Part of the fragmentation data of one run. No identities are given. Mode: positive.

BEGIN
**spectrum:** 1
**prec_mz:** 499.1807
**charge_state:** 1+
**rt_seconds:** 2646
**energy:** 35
Peak m/z|norm. int.
319.0702|5
337.1773|4
435.1969|9
441.2887|8
453.3593|18
455.2724|12
463.3820|5
480.3085|12
481.3034|100
482.3430|5
END

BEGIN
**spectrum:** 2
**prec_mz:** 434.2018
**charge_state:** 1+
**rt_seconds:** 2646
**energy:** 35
Peak m/z|norm. int.
312.1490|3
314.2921|17
338.1489|10
368.0868|32
376.9536|6
380.3182|8
398.1322|12
402.3769|9
416.1907|100
420.2365|7
END

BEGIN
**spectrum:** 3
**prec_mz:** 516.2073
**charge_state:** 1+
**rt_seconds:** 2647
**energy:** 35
Peak m/z|norm. int.
241.1209|7
299.0674|13
317.1918|13
334.9952|29
369.1522|31
387.0629|39
441.1121|7
481.0205|36
498.1967|23
498.8480|100
END

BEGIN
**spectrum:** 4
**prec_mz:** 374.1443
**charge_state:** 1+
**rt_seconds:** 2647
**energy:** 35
Peak m/z|norm. int.
126.8830|27
199.1561|16
217.0315|23
230.9786|21
235.0268|12
248.1121|14
303.1100|13
320.7961|65
338.2056|12
339.0020|100
END

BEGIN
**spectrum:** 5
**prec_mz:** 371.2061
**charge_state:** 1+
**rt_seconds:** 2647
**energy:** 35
Peak m/z|norm. int.
192.1168|25
199.0994|18
208.9055|15
210.1136|21
309.0805|16
312.2139|21
327.1221|29
340.1189|11
354.2135|100
355.1440|46
END

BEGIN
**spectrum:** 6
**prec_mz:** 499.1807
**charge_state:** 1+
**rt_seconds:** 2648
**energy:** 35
Peak m/z|norm. int.
299.2493|8
395.2897|5
445.0103|5
451.2231|6
452.5388|6
453.2967|14
455.2937|15
463.2828|8
480.4893|17
481.2477|100
END

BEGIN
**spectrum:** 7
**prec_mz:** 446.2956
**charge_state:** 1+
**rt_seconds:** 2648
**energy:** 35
Peak m/z|norm. int.
147.1001|3
429.2083|100
END

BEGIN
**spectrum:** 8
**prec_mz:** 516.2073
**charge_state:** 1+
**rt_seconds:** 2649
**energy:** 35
Peak m/z|norm. int.
280.9453|4
298.9755|15
317.1548|12
335.0908|22
369.0929|19
387.1646|26
441.2632|4
481.0898|30
498.1483|30
498.8205|100
END

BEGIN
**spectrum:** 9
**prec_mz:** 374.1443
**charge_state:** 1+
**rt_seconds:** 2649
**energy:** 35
Peak m/z|norm. int.
126.9595|24
199.0741|12
217.0887|22
231.0714|20
248.0236|10
249.0599|13
303.1403|13
320.9051|45
337.9952|11
338.9142|100
END

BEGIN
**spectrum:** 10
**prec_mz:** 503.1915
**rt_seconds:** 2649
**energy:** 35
Peak m/z|norm. int.
161.0146|11
175.0865|6
179.0211|3
191.0603|5
217.2318|3
291.1648|8
311.2241|40
323.2216|100
341.1920|20
485.0594|20
END

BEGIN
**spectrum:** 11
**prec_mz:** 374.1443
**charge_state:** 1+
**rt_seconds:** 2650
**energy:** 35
Peak m/z|norm. int.
126.9946|29
199.0663|10
216.9257|22
231.0273|24
248.2127|11
248.9828|14
303.0793|14
321.0893|42
338.3632|22
338.9802|100
END

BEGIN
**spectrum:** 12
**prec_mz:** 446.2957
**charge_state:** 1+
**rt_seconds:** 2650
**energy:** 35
Peak m/z|norm. int.
147.0409|2
341.1631|2
429.1390|100
END

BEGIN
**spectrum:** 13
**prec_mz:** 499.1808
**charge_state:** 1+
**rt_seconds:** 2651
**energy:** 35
Peak m/z|norm. int.
317.3038|7
331.0849|7
363.3049|6
442.2405|6
455.1844|6
456.2935|8
457.2290|9
464.2219|9
482.1590|100
483.2193|16
END

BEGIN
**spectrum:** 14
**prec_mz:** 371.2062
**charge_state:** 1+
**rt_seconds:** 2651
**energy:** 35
Peak m/z|norm. int.
146.0649|15
210.0210|52
310.2016|13
327.3217|16
336.2271|17
354.3489|100
355.3523|47
357.1772|15
357.9392|25
363.7299|21
END

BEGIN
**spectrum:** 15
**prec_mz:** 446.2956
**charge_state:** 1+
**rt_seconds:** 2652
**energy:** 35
Peak m/z|norm. int.
147.0343|3
429.1750|100
END

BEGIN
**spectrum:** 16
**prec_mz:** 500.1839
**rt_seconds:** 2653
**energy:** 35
Peak m/z|norm. int.
252.1034|6
300.0289|16
318.1917|7
437.1172|8
452.1802|7
456.4780|9
464.2190|13
481.2598|12
482.1946|100
483.3542|17
END

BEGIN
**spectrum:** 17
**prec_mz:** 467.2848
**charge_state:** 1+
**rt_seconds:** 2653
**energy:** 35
Peak m/z|norm. int.
251.1539|3
269.1734|17
286.2712|2
287.2043|14
305.1805|100
431.3810|2
449.1692|13
END

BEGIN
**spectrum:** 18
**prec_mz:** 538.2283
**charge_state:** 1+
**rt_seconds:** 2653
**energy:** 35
Peak m/z|norm. int.
279.0994|6
311.2357|57
323.1459|31
329.0968|15
340.3648|6
341.0354|31
494.4193|8
502.5045|88
503.1329|100
520.4072|10
END

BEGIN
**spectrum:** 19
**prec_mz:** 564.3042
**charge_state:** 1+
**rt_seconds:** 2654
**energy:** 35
Peak m/z|norm. int.
191.0018|3
235.1331|5
249.0187|4
293.0383|3
322.9729|3
337.0456|4
469.1188|4
483.0735|5
510.9390|100
528.8326|5
END

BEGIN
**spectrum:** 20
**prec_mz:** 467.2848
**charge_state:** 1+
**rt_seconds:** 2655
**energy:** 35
Peak m/z|norm. int.
251.1652|4
269.1541|19
287.1988|19
305.0680|100
449.2712|10
END

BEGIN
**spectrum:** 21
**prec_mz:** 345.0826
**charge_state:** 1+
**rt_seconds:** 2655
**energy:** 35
Peak m/z|norm. int.
241.0154|100
END

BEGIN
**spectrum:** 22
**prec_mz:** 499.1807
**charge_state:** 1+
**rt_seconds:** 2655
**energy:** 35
Peak m/z|norm. int.
299.7837|6
317.1498|7
335.0257|7
436.8330|7
456.3628|7
464.2904|13
482.2077|100
485.7624|4
488.3145|6
491.3216|4
END

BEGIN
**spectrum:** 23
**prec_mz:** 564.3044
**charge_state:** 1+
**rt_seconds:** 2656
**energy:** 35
Peak m/z|norm. int.
191.0631|4
235.0700|5
248.9830|5
293.1445|4
336.9590|4
483.1401|5
510.4144|10
511.0339|100
528.9398|4
546.2192|4
END

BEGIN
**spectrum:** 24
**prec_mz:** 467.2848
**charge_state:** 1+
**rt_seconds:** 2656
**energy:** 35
Peak m/z|norm. int.
251.2689|3
269.2021|20
287.0807|18
305.1631|100
449.2585|5
END

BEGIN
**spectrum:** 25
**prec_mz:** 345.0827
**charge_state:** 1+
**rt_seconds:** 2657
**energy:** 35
Peak m/z|norm. int.
241.0138|100
END

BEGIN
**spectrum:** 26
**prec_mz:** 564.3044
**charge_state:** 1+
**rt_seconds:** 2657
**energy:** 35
Peak m/z|norm. int.
235.0083|4
248.9859|3
292.9840|3
337.1332|3
468.9793|3
510.4716|19
511.0937|100
512.0281|14
528.7529|8
546.3052|5
END

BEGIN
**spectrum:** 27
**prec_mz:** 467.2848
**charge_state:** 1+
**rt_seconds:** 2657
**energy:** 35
Peak m/z|norm. int.
222.0877|4
252.2625|5
269.0722|10
270.1304|24
287.3205|8
288.0559|18
305.0664|40
306.0579|100
450.2175|16
451.1750|2
END

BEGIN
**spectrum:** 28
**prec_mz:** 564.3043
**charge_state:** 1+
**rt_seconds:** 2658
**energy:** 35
Peak m/z|norm. int.
234.9574|6
249.0052|5
279.0360|4
293.0515|5
337.0473|5
483.0870|6
510.4700|24
511.1362|100
528.9464|5
546.2113|4
END

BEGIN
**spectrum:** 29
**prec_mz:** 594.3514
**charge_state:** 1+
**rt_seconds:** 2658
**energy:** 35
Peak m/z|norm. int.
190.9982|7
234.9458|8
278.9207|7
323.1328|4
367.0897|4
499.0275|8
541.0433|100
END

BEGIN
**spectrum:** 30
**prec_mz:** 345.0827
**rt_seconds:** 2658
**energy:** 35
Peak m/z|norm. int.
241.0871|100
END

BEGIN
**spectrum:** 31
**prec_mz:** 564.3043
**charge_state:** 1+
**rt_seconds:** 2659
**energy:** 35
Peak m/z|norm. int.
234.9786|3
248.9853|3
278.9686|3
469.0876|3
483.1251|3
510.4055|12
511.0384|100
512.1011|5
528.7786|8
546.2382|4
END

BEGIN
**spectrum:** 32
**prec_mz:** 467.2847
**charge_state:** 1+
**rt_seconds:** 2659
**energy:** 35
Peak m/z|norm. int.
222.0491|5
252.2259|4
269.1345|10
270.1218|22
287.2936|8
288.1790|14
305.2075|49
306.1086|100
422.3455|3
450.1131|11
END

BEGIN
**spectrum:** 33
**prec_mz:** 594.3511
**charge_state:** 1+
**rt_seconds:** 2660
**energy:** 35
Peak m/z|norm. int.
191.0539|7
234.9884|7
278.9408|7
322.9940|5
367.0792|4
499.0755|7
541.1031|100
END

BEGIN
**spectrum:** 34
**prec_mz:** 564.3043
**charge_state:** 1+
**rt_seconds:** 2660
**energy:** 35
Peak m/z|norm. int.
235.0181|4
248.9412|3
336.9566|3
468.9846|3
483.0911|3
510.3875|14
511.0505|100
512.0756|4
528.8393|7
546.2270|5
END

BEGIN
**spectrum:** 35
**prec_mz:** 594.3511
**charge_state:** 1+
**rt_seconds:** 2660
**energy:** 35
Peak m/z|norm. int.
190.9606|4
234.9388|4
236.0500|3
271.0913|3
279.0342|3
280.1394|2
367.0612|4
500.1386|5
542.0413|100
577.2437|6
END

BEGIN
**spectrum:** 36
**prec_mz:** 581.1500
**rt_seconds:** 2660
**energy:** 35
Peak m/z|norm. int.
287.0701|100
449.0479|25
END

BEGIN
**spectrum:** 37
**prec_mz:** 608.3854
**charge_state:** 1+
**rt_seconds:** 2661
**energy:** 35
Peak m/z|norm. int.
517.1910|24
591.2040|100
END

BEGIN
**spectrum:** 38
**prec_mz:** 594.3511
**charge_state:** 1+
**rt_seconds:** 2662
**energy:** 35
Peak m/z|norm. int.
190.9647|7
234.9571|8
279.0243|7
322.9985|5
367.0706|4
499.1490|7
541.0967|100
END

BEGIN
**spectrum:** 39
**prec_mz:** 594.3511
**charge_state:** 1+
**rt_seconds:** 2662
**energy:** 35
Peak m/z|norm. int.
190.9240|5
191.9924|3
234.9832|5
236.1122|2
279.0658|3
279.9888|3
324.0001|3
368.0993|3
500.2126|5
542.0762|100
END

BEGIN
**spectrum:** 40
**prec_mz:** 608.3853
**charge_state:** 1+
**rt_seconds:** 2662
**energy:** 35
Peak m/z|norm. int.
517.2778|22
591.1770|100
END

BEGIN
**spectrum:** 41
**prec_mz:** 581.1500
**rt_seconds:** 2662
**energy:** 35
Peak m/z|norm. int.
287.0844|100
449.0567|24
END

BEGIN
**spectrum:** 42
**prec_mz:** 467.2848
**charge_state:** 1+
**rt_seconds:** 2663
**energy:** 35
Peak m/z|norm. int.
222.0868|11
269.1625|6
270.0921|37
287.1903|9
288.2409|32
305.1106|52
306.0558|100
422.4329|14
450.1709|26
451.1947|5
END

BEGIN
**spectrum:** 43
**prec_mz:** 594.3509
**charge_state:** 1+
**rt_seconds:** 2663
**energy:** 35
Peak m/z|norm. int.
190.9119|5
192.1165|2
234.8895|5
236.0083|3
278.9313|2
280.0402|3
324.0258|3
368.1580|3
500.0242|6
542.0588|100
END

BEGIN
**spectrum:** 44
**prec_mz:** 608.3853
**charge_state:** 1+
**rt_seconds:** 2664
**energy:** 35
Peak m/z|norm. int.
339.2998|2
517.2225|22
554.9167|2
591.1738|100
END

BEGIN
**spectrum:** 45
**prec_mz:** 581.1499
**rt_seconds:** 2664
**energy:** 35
Peak m/z|norm. int.
287.0809|100
449.0653|25
END

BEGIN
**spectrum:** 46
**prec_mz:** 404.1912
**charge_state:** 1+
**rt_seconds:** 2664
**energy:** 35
Peak m/z|norm. int.
253.0271|63
271.0252|33
281.2387|36
311.2247|73
330.0262|40
344.4032|52
358.3322|36
386.2119|100
386.9752|36
390.3297|35
END

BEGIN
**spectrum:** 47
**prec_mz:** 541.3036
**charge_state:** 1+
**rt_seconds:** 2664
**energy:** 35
Peak m/z|norm. int.
190.9661|65
235.0637|35
278.7980|16
365.0588|12
367.0951|15
393.3370|11
481.3282|10
497.4236|34
499.0118|17
523.2507|100
END

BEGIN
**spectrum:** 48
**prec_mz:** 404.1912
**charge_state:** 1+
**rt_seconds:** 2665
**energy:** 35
Peak m/z|norm. int.
253.0644|22
264.1559|20
297.1307|18
359.1169|18
376.3679|35
382.1559|16
382.7958|17
386.2584|100
390.0052|17
395.2709|37
END

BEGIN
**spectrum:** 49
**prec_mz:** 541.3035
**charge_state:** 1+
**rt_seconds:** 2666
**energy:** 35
Peak m/z|norm. int.
190.9892|60
235.1775|28
278.9672|31
335.1707|22
361.3381|10
393.3151|13
437.4342|9
497.1995|39
499.1802|18
523.2841|100
END

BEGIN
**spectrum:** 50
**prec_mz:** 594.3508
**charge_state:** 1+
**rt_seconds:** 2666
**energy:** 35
Peak m/z|norm. int.
192.9953|3
237.1617|4
280.9442|4
325.0587|3
369.0704|4
432.1806|6
501.2009|9
541.1011|4
542.4229|15
543.2346|100
END

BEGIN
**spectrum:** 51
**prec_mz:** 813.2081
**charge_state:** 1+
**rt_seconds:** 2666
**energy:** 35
Peak m/z|norm. int.
271.0789|39
312.9769|4
519.1242|16
627.1949|9
645.1956|18
651.0541|15
663.1913|71
681.1206|32
777.2497|12
795.1163|100
END

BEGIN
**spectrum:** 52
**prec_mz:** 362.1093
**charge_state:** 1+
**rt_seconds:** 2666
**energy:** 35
Peak m/z|norm. int.
284.2009|16
302.2487|41
306.0974|17
313.1433|18
326.3363|47
329.9638|20
334.2240|31
344.1365|100
344.9742|16
359.0044|16
END

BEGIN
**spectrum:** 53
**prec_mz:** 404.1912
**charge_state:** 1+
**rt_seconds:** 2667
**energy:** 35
Peak m/z|norm. int.
164.9424|31
283.0415|42
297.1064|74
329.9595|40
341.3893|53
367.9265|53
376.2357|36
377.2761|33
386.1599|100
390.0934|82
END

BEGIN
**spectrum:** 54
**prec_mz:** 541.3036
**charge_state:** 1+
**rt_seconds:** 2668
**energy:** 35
Peak m/z|norm. int.
190.9679|100
234.9695|40
277.1729|11
279.0346|21
335.3698|10
379.3083|9
393.4235|12
497.3349|29
499.1132|38
523.2178|82
END

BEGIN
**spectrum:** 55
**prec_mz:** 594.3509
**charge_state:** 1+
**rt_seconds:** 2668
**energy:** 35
Peak m/z|norm. int.
191.0272|3
193.1542|5
237.1008|4
281.1477|4
431.9225|4
500.4501|5
501.1987|6
541.0912|5
542.5330|19
543.1382|100
END

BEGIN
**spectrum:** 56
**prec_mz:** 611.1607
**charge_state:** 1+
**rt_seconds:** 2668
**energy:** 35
Peak m/z|norm. int.
287.0235|2
317.1606|100
449.1749|3
479.0698|26
519.1183|3
592.7410|3
593.3732|20
END

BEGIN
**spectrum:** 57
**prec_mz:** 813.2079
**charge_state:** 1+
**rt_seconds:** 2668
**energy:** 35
Peak m/z|norm. int.
271.1297|41
313.0538|6
519.1949|16
627.2142|13
645.2154|30
651.0252|22
663.1495|87
681.2285|40
777.0383|12
795.0598|100
END

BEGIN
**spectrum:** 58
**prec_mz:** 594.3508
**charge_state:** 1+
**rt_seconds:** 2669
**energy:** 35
Peak m/z|norm. int.
190.9747|4
193.0877|4
234.9160|4
237.0117|5
325.0023|4
369.0765|4
501.1879|4
540.9761|6
542.2933|10
543.1086|100
END

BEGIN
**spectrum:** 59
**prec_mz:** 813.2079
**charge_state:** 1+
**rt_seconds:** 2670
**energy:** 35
Peak m/z|norm. int.
271.0411|35
519.1039|21
609.1362|6
627.1744|12
645.1655|25
651.1179|18
663.1144|67
681.1140|37
777.0366|14
795.0553|100
END

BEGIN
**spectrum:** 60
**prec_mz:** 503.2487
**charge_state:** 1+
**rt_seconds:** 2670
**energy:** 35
Peak m/z|norm. int.
309.2084|26
311.1782|29
323.1254|100
341.1196|47
443.3145|12
459.1540|22
467.5557|11
468.2925|33
485.2970|87
486.1895|21
END

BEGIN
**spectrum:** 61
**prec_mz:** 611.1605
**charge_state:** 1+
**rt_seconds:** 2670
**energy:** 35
Peak m/z|norm. int.
317.0941|100
449.2567|3
479.0877|33
519.2941|3
592.6144|3
593.2760|15
END

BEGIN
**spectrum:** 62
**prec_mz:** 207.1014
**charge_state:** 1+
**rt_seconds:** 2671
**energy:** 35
Peak m/z|norm. int.
147.0153|2
151.0721|6
174.9669|14
176.0280|100
177.0504|14
179.0443|8
192.0096|15
END

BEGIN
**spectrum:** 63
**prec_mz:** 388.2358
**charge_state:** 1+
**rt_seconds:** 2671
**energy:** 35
Peak m/z|norm. int.
271.1891|28
301.0903|43
318.3461|27
326.1596|51
339.2618|35
342.1822|49
344.1006|50
352.9773|100
370.0923|70
370.9359|69
END

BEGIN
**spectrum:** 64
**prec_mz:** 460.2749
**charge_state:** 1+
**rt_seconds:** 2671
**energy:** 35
Peak m/z|norm. int.
147.0055|8
190.9302|5
234.9840|8
279.0662|7
323.0618|8
341.2061|2
367.2131|4
397.0368|13
443.1502|100
END

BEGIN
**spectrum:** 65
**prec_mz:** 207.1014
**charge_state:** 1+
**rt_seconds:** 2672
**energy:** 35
Peak m/z|norm. int.
147.0504|3
151.0448|6
175.0330|16
176.0711|100
177.0417|15
179.0723|8
191.9614|16
END

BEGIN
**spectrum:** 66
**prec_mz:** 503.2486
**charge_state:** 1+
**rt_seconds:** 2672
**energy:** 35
Peak m/z|norm. int.
309.1637|13
311.2232|14
323.1505|58
341.1239|36
370.9961|29
421.7079|10
459.4229|15
468.3142|11
485.2130|100
486.3434|19
END

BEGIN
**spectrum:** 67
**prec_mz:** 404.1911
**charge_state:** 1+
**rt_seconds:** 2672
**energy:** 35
Peak m/z|norm. int.
342.2650|7
345.1046|9
346.0207|7
355.2082|11
359.1648|27
373.1451|11
377.1607|20
387.2222|100
389.0968|7
390.2591|10
END

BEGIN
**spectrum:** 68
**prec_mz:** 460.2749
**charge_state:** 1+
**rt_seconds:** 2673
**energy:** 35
Peak m/z|norm. int.
146.9804|7
190.9034|7
234.8921|10
278.9534|7
295.1134|2
322.9846|7
341.2236|3
367.1797|2
397.1222|14
443.1468|100
END

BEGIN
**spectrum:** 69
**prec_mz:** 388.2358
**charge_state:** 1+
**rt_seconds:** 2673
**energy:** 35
Peak m/z|norm. int.
267.7153|9
289.1111|11
301.0502|19
306.7656|7
319.3550|10
343.3226|16
352.9688|100
356.2826|7
370.1413|24
371.2063|19
END

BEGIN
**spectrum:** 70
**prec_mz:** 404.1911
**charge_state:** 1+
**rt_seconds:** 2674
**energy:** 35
Peak m/z|norm. int.
299.2111|9
307.1892|7
345.1582|8
359.1106|15
361.3649|21
373.2007|20
377.0983|9
387.1414|100
388.6911|14
391.1785|10
END

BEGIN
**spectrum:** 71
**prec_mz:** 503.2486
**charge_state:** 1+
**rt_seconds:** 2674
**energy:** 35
Peak m/z|norm. int.
160.8916|14
309.2356|16
311.2155|15
323.1293|60
341.2129|30
371.1221|20
459.0547|23
468.3587|17
485.2464|100
486.2135|16
END

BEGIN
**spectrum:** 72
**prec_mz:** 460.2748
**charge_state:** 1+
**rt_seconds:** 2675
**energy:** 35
Peak m/z|norm. int.
147.0853|7
191.0263|5
235.0101|9
278.9686|7
323.1077|8
341.2469|2
367.0570|2
396.9464|15
443.1187|100
END

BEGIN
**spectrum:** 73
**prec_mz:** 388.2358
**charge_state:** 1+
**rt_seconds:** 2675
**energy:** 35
Peak m/z|norm. int.
311.0847|2
352.4339|8
353.0951|100
371.1969|6
END

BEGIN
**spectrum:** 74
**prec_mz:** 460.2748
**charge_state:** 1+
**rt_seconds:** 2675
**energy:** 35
Peak m/z|norm. int.
146.9554|9
190.8940|8
234.9938|12
278.9911|8
322.9974|9
324.1453|5
397.1505|12
398.1007|10
443.1043|100
444.1577|70
END

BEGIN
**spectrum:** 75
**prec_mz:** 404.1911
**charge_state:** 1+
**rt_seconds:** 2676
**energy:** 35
Peak m/z|norm. int.
265.0467|12
285.2480|19
332.0962|14
336.9603|12
344.9221|21
359.1927|16
362.1383|13
377.2043|27
387.2466|100
390.0734|16
END

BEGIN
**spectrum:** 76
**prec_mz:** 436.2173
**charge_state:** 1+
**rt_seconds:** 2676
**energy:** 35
Peak m/z|norm. int.
285.0364|18
346.9913|62
390.3021|45
392.3412|14
400.3085|17
407.9758|20
409.0294|16
417.3893|29
418.3063|100
420.4093|17
END

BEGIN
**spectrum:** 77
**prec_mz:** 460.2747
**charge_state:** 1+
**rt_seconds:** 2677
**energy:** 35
Peak m/z|norm. int.
146.9291|4
190.8226|4
235.0184|5
236.0760|5
279.0615|3
280.1180|5
324.1645|6
397.2099|3
398.0741|13
444.0806|100
END

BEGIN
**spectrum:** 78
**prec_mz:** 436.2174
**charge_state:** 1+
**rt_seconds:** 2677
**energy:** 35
Peak m/z|norm. int.
286.0684|21
347.1025|60
369.9659|20
377.4408|44
393.2354|29
394.3029|19
408.3932|52
417.3679|19
418.3911|100
422.0465|29
END

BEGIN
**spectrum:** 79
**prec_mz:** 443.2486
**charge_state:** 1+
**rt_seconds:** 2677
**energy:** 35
Peak m/z|norm. int.
146.9976|90
190.7742|55
234.9325|100
265.0731|23
279.0492|52
323.0524|43
339.1172|20
341.0883|28
367.0896|24
397.0921|89
END

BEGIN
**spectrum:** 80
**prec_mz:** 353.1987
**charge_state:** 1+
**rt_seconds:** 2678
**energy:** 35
Peak m/z|norm. int.
102.9617|19
135.0361|73
147.0459|100
179.1010|33
189.0316|20
191.0542|36
222.8938|21
235.0002|47
325.1982|19
335.0891|58
END

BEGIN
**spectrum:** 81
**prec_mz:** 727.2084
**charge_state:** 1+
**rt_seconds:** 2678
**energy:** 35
Peak m/z|norm. int.
271.1676|100
301.1744|38
403.2042|11
433.1727|55
463.1356|31
551.4529|45
565.2399|52
595.0986|91
708.2789|19
709.2845|23
END

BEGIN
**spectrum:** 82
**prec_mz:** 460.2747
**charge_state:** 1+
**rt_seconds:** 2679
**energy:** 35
Peak m/z|norm. int.
147.0155|7
190.8986|6
234.9294|7
235.9976|6
278.9144|6
324.1460|6
396.9635|7
397.9588|16
443.3717|52
444.1870|100
END

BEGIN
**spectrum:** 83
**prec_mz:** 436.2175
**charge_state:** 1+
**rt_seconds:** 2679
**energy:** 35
Peak m/z|norm. int.
276.7299|36
302.9028|30
341.1401|66
346.9710|45
354.4219|35
403.1558|36
408.1270|42
417.8418|100
418.8490|98
427.9413|30
END

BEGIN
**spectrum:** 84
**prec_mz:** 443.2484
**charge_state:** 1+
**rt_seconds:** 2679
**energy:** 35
Peak m/z|norm. int.
146.9638|34
190.9722|26
235.1030|39
279.0250|44
295.0506|16
323.0599|41
341.2139|23
385.2112|11
397.1269|100
425.0889|14
END

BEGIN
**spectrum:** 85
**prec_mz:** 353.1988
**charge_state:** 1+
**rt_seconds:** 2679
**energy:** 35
Peak m/z|norm. int.
102.9139|30
135.0019|57
146.9670|100
179.0757|26
189.0651|26
190.9962|19
222.7892|18
235.1240|42
324.8987|13
335.2006|25
END

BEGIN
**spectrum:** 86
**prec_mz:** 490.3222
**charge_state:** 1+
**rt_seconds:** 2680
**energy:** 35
Peak m/z|norm. int.
147.0415|2
177.0511|2
309.1163|2
385.2295|2
473.2880|100
END

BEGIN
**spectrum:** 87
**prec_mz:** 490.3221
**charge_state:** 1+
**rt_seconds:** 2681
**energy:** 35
Peak m/z|norm. int.
147.1009|2
221.0659|2
385.2760|2
429.2696|3
473.1186|100
END

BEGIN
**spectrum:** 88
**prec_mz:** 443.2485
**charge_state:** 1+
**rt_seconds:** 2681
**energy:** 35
Peak m/z|norm. int.
147.0710|58
190.9566|66
234.9925|77
278.9140|49
294.9704|28
323.0078|66
341.2100|33
396.1801|28
397.0668|100
425.3897|32
END

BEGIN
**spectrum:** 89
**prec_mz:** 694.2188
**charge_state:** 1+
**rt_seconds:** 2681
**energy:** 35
Peak m/z|norm. int.
230.9441|20
247.0747|32
289.2000|26
339.1692|24
357.0588|20
393.0820|27
443.0629|57
461.0078|100
479.0126|56
675.2470|34
END

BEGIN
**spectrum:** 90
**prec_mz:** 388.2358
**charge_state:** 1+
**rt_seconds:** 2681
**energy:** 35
Peak m/z|norm. int.
254.2539|14
322.8861|24
339.2283|100
342.7098|14
353.4081|50
354.1075|82
357.1656|22
361.3071|28
371.2463|91
375.1896|25
END

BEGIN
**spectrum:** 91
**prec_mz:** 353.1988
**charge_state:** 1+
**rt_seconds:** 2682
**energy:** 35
Peak m/z|norm. int.
102.9517|24
134.9682|75
146.9516|100
179.1028|25
189.0526|25
222.9544|16
235.0392|69
311.0775|21
321.1700|16
335.1835|50
END

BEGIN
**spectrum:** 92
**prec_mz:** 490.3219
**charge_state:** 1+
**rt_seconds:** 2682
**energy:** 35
Peak m/z|norm. int.
147.0534|3
265.1194|2
309.1744|2
385.1433|3
429.3027|2
473.1632|100
END

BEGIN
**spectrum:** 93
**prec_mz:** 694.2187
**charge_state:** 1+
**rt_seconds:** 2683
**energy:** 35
Peak m/z|norm. int.
230.9996|17
247.0652|29
289.2006|27
339.0488|23
357.0460|19
392.9728|24
425.0999|16
443.0043|51
460.9584|100
478.9571|46
END

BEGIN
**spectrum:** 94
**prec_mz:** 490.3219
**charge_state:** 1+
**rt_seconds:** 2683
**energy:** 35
Peak m/z|norm. int.
147.0245|2
310.1387|2
386.3391|3
430.2892|3
473.6707|47
474.2892|100
END

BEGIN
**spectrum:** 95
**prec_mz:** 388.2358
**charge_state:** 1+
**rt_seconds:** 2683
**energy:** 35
Peak m/z|norm. int.
272.2621|9
287.1014|11
315.1939|12
339.1746|97
343.1628|25
345.3248|16
346.4117|10
353.9981|62
361.9953|12
371.1205|100
END

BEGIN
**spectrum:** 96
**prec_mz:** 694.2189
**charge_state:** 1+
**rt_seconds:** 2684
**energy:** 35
Peak m/z|norm. int.
231.0161|16
247.1400|32
273.0334|16
289.0822|31
339.0524|27
357.0197|20
392.9659|24
443.1141|54
461.1725|100
478.9041|62
END

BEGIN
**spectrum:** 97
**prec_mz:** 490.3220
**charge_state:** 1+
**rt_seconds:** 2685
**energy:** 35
Peak m/z|norm. int.
474.0674|100
END

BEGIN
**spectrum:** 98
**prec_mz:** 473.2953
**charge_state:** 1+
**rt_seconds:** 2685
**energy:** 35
Peak m/z|norm. int.
147.0418|100
176.9909|100
190.9271|39
221.0419|57
265.1996|57
309.1621|46
353.0581|36
385.2563|76
429.2256|79
454.9784|41
END

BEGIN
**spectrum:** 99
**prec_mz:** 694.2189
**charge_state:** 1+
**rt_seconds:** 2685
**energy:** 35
Peak m/z|norm. int.
230.9144|18
247.1716|31
289.1929|24
339.0597|24
357.0560|17
392.9586|24
425.0106|15
443.0203|44
461.0472|100
479.0477|45
END

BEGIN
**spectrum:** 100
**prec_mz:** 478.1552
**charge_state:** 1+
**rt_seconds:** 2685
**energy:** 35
Peak m/z|norm. int.
153.8951|11
213.0523|100
282.2852|18
297.1796|13
331.1796|14
434.4346|24
450.1869|53
458.6504|11
460.1638|85
460.8329|17
END

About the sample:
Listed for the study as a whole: Petroselinum crispum, blank sample
Acquired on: LTQ-FT (Thermo Fisher Scientific)
Sample: tissue: shoot; treatment: greenhouse grown, 34S labeled; organism: Petroselinum crispum; cultivar: Paramount
Title: LC-MS analysis of parsley
Accession: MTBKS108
